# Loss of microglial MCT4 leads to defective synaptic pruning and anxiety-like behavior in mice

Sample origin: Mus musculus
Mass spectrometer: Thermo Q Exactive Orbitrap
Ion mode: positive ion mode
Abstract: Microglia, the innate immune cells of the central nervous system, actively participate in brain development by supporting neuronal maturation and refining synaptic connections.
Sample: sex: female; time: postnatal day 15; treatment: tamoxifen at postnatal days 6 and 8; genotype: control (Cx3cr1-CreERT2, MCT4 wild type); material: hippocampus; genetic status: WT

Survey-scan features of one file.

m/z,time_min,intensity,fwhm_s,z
113.964,0.29,1.8e7,2,-
159.969,0.29,3.2e6,2,-
139.018,0.29,2.0e6,5,-
109.023,0.29,1.7e6,8,-
70.013,0.37,1.5e6,2,-
97.515,0.37,1.4e6,5,-
113.964,0.37,1.8e7,3,-
159.969,0.37,3.3e6,4,-
98.512,0.39,2.1e7,4,-
113.964,0.39,1.9e7,4,-
90.526,0.39,1.5e7,4,-
89.507,0.39,4.9e6,2,-
159.969,0.39,3.5e6,2,-
139.018,0.39,2.1e6,5,-
143.997,0.39,2.1e6,12,-
109.023,0.39,1.5e6,4,-
70.013,0.40,1.5e6,2,-
79.018,0.40,2.9e6,3,-
102.034,0.42,1.6e7,2,-
89.507,0.42,4.8e6,3,-
159.969,0.42,3.8e6,2,-
143.997,0.44,1.9e6,2,-
79.018,0.45,2.8e6,6,-
88.023,0.45,8.6e5,11,-
102.034,0.47,1.7e7,5,-
83.060,0.47,1.1e7,12,-
89.507,0.47,5.2e6,2,-
81.521,0.47,4.5e6,12,-
159.969,0.47,3.8e6,3,-
143.997,0.47,2.2e6,4,-
139.018,0.47,2.1e6,10,-
113.964,0.48,2.0e7,5,-
97.992,0.48,2.2e6,21,-
109.023,0.48,1.6e6,6,-
70.013,0.48,1.7e6,5,-
98.512,0.50,2.0e7,1,1
90.526,0.50,1.4e7,1,-
70.013,0.51,1.6e6,2,-
81.521,0.51,4.1e6,2,-
99.531,0.51,3.1e6,16,-
111.039,0.51,2.4e6,13,-
98.512,0.52,2.2e7,2,-
159.969,0.52,3.6e6,2,-
89.507,0.53,5.5e6,2,-
97.515,0.54,1.5e6,11,-
91.028,0.54,1.0e6,15,-
81.521,0.55,4.0e6,2,-
143.997,0.55,2.0e6,3,-
70.013,0.55,1.6e6,5,-
129.139,0.57,1.3e6,2,1
98.512,0.57,2.5e7,5,1
113.964,0.57,2.3e7,3,-
131.974,0.57,8.2e6,15,-
146.165,0.57,6.7e6,2,1
159.969,0.57,4.6e6,5,-
109.023,0.57,1.8e6,7,-
73.532,0.58,3.0e6,2,-
89.507,0.59,6.5e6,2,-
83.536,0.59,5.0e6,1,-
82.537,0.59,3.9e7,2,1
73.532,0.59,7.7e6,2,-
100.024,0.59,6.4e6,2,1
83.038,0.59,4.6e6,2,-
82.014,0.59,2.8e6,2,-
83.039,0.59,2.0e6,2,-
71.029,0.59,1.3e6,2,-
123.040,0.60,3.1e7,2,1
151.036,0.60,2.8e7,2,1
128.019,0.60,1.0e7,2,1
95.044,0.60,7.9e6,2,-
94.546,0.60,6.7e6,2,-
141.051,0.60,4.4e6,2,1
124.041,0.60,3.7e6,2,1
110.009,0.60,3.7e6,2,1
164.067,0.60,3.4e6,2,1
72.081,0.60,3.2e6,2,1
152.036,0.60,3.0e6,2,1
89.107,0.60,1.9e6,2,1
118.035,0.60,1.3e6,2,1
129.020,0.60,1.2e6,2,1
101.025,0.60,1.1e6,2,-
74.531,0.60,9.7e5,2,-
111.519,0.60,9.5e5,3,1
74.032,0.60,8.9e5,1,-
94.045,0.60,5.4e7,1,1
111.020,0.60,2.1e6,15,1
126.103,0.60,1.7e6,2,1
143.997,0.61,1.8e6,3,-
110.522,0.61,1.6e6,1,-
147.113,0.61,1.7e7,1,1
156.077,0.61,1.2e7,2,1
130.087,0.61,9.1e6,1,1
114.061,0.61,3.1e6,1,-
84.081,0.61,2.4e6,1,-
121.069,0.61,2.3e6,2,-
112.555,0.61,2.1e6,2,-
123.594,0.61,1.1e6,2,-
227.114,0.61,1.0e6,2,-
188.176,0.61,8.9e5,2,-
110.071,0.61,8.6e5,2,-
169.095,0.62,8.1e5,1,-
226.952,0.62,1.3e6,2,-
207.051,0.62,1.1e6,1,-
258.900,0.63,1.3e7,2,1
242.926,0.63,6.8e6,1,1
189.160,0.63,5.6e6,2,1
175.119,0.63,5.0e6,3,1
342.861,0.63,5.0e6,2,-
410.848,0.63,4.3e6,1,1
494.810,0.63,4.2e6,1,-
106.951,0.63,4.1e6,1,-
90.977,0.63,3.9e6,2,-
326.887,0.63,2.9e6,1,-
478.836,0.63,2.9e6,1,1
394.875,0.63,2.3e6,1,-
562.797,0.63,2.0e6,1,-
174.938,0.63,1.9e6,2,-
646.759,0.63,1.6e6,1,-
428.820,0.63,1.5e6,1,-
462.862,0.63,1.3e6,1,-
730.721,0.63,1.2e6,1,-
546.823,0.63,1.2e6,1,-
630.785,0.63,1.1e6,1,-
496.808,0.63,1.1e6,1,-
714.746,0.63,1.0e6,1,-
344.859,0.63,1.0e6,1,-
79.990,0.63,9.0e5,2,-
310.913,0.63,8.6e5,1,-
122.925,0.63,4.6e7,2,1
274.873,0.63,2.1e7,2,1
290.847,0.63,1.3e7,1,-
206.886,0.63,8.6e6,1,-
190.912,0.63,8.0e6,2,-
426.822,0.63,5.2e6,1,-
358.835,0.63,4.3e6,1,-
510.784,0.63,3.7e6,1,-
292.845,0.63,3.6e6,1,-
442.796,0.63,3.3e6,1,-
526.758,0.63,2.3e6,1,-
578.771,0.63,2.1e6,1,-
208.884,0.63,1.9e6,1,-
662.733,0.63,1.5e6,1,-
594.745,0.63,1.5e6,1,-
84.911,0.63,1.4e6,2,-
512.782,0.63,1.3e6,1,-
360.833,0.63,1.2e6,1,-
444.794,0.63,1.2e6,1,-
192.910,0.63,1.1e6,1,-
746.695,0.63,9.6e5,1,-
90.055,0.64,1.1e6,2,-
217.938,0.64,1.1e6,1,-
201.934,0.65,1.1e7,1,-
185.960,0.65,7.7e6,1,-
296.066,0.65,6.9e6,1,-
222.988,0.65,3.7e6,1,-
207.015,0.65,3.2e6,1,-
169.986,0.65,2.8e6,1,-
179.983,0.65,2.5e6,2,-
364.905,0.65,1.9e6,1,-
219.027,0.65,1.7e6,1,-
348.931,0.65,1.4e6,1,-
203.932,0.65,1.2e6,1,-
151.048,0.65,1.1e6,1,-
332.956,0.65,8.8e5,1,-
163.978,0.65,2.0e7,2,-
185.033,0.65,1.7e7,1,1
106.050,0.65,1.2e7,2,1
169.059,0.65,9.9e6,1,-
137.071,0.65,5.5e6,1,-
76.039,0.65,4.8e6,2,-
222.029,0.65,4.3e6,1,-
105.110,0.65,2.5e6,2,-
414.008,0.65,2.2e6,2,-
293.145,0.65,1.9e6,1,-
206.056,0.65,1.9e6,1,-
203.053,0.65,1.5e6,3,-
280.092,0.65,1.4e6,1,-
435.989,0.65,1.0e6,2,-
165.977,0.65,9.5e5,2,-
223.075,0.65,9.5e5,2,-
130.050,0.66,1.9e8,2,1
147.077,0.66,1.6e8,2,1
104.071,0.66,1.3e8,1,1
126.022,0.66,5.3e7,3,1
184.074,0.66,3.5e7,2,1
87.044,0.66,2.7e7,1,1
258.110,0.66,1.6e7,1,1
134.045,0.66,1.6e7,3,1
120.066,0.66,1.4e7,2,-
142.027,0.66,6.3e6,3,-
398.033,0.66,2.8e6,1,-
251.037,0.66,2.7e6,3,-
88.039,0.66,2.3e6,3,-
539.022,0.66,2.2e6,2,-
523.048,0.66,2.0e6,2,-
69.034,0.66,2.0e6,1,-
648.119,0.66,2.0e6,1,-
101.071,0.66,1.7e6,1,-
176.103,0.66,1.5e6,2,-
131.501,0.66,1.5e6,3,-
